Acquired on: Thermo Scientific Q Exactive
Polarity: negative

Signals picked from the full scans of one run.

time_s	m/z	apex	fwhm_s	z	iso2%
64	142.925	7.4e4	4	-	-
64	915.598	3.4e4	2	-	-
65	161.936	8.7e4	5	-	-
65	143.915	8.4e4	4	-	-
66	654.302	2.7e5	5	-	-
66	159.939	2.3e5	6	-	-
66	99.926	1.7e5	5	-	-
66	668.281	8.0e4	6	-	-
66	626.271	2.4e5	5	-	-
67	598.130	2.5e5	3	-	-
67	672.149	2.4e5	2	-	-
67	746.168	1.9e5	2	1	-
67	735.119	9.5e4	5	-	-
67	820.186	9.3e4	2	-	-
67	817.502	9.0e4	3	-	-
68	395.244	2.5e5	9	-	-
68	865.502	2.3e5	3	1	-
68	507.085	1.7e5	5	-	-
68	117.929	1.6e5	8	-	-
68	534.302	1.6e5	5	-	-
68	671.267	1.3e5	2	-	-
68	301.129	9.8e4	3	-	-
68	655.068	9.2e4	3	-	-
68	655.421	3.1e5	9	1	-
68	250.145	2.8e5	7	-	-
68	507.030	2.7e5	6	1	-
68	671.107	2.2e5	4	-	-
68	581.049	1.9e5	6	-	-
68	455.191	1.8e5	2	-	-
68	722.598	1.8e5	6	-	-
68	352.213	1.3e5	6	-	-
68	372.275	1.3e5	5	-	-
68	455.318	1.1e5	5	-	-
68	505.051	1.1e5	5	-	-
68	557.097	1.1e5	2	-	-
68	375.202	1.0e5	3	-	-
68	443.318	1.0e5	5	-	-
68	91.957	9.9e4	5	-	-
68	100.737	7.7e4	2	-	-
68	321.156	6.1e4	6	-	-
69	543.081	2.3e5	4	-	-
69	236.096	1.9e5	9	-	-
69	445.084	1.3e5	5	-	-
69	362.191	1.2e5	3	-	-
69	196.011	1.1e5	5	-	-
69	412.275	1.1e5	3	-	-
69	456.274	9.8e4	3	-	-
69	317.072	9.3e4	4	-	-
70	868.607	3.5e5	5	1	-
70	167.020	2.6e5	5	-	-
70	404.309	2.6e5	6	-	-
70	431.032	2.3e5	6	-	-
70	74.990	2.1e5	7	-	-
70	410.222	1.7e5	5	-	-
70	669.162	1.7e5	4	-	-
70	413.291	1.6e5	6	-	-
70	426.291	1.6e5	3	-	-
70	653.301	1.4e5	5	-	-
70	93.019	1.3e5	3	-	-
70	405.212	1.1e5	4	-	-
70	247.044	9.1e4	3	-	-
70	866.590	2.6e5	4	1	-
70	151.006	2.6e5	6	-	-
70	685.543	2.1e5	5	-	-
70	479.069	1.6e5	3	-	-
70	461.311	1.6e5	6	-	-
70	639.501	1.5e5	4	-	-
70	449.043	1.2e5	5	-	-
70	313.256	1.1e5	5	-	-
70	167.044	9.1e4	5	-	-
71	413.272	3.5e5	6	-	-
71	390.539	3.4e5	4	-	-
71	433.011	3.4e5	5	-	-
71	375.025	2.1e5	7	-	-
71	467.243	1.9e5	5	-	-
71	412.343	1.7e5	5	-	-
71	441.303	1.3e5	4	-	-
71	92.022	1.2e5	5	-	-
71	226.025	1.2e5	6	-	-
71	243.053	8.3e4	4	-	-
71	405.286	2.6e5	5	-	-
71	738.507	2.4e5	2	-	-
71	372.065	2.2e5	6	-	-
71	339.327	2.2e5	4	-	-
71	432.221	1.9e5	3	-	-
71	309.174	1.7e5	4	-	-
71	367.358	1.7e5	3	-	-
71	415.287	1.6e5	5	-	-
71	436.291	1.2e5	3	-	-
71	428.337	1.0e5	3	-	-
71	344.174	1.0e5	5	-	-
72	443.247	2.7e5	8	-	-
72	466.302	2.5e5	4	-	-
72	357.014	2.5e5	8	-	-
72	321.174	2.4e5	3	-	-
72	239.177	1.8e5	7	-	-
72	762.507	1.8e5	3	-	-
72	394.259	1.7e5	2	-	-
72	439.283	1.5e5	3	-	-
72	249.149	1.5e5	9	-	-
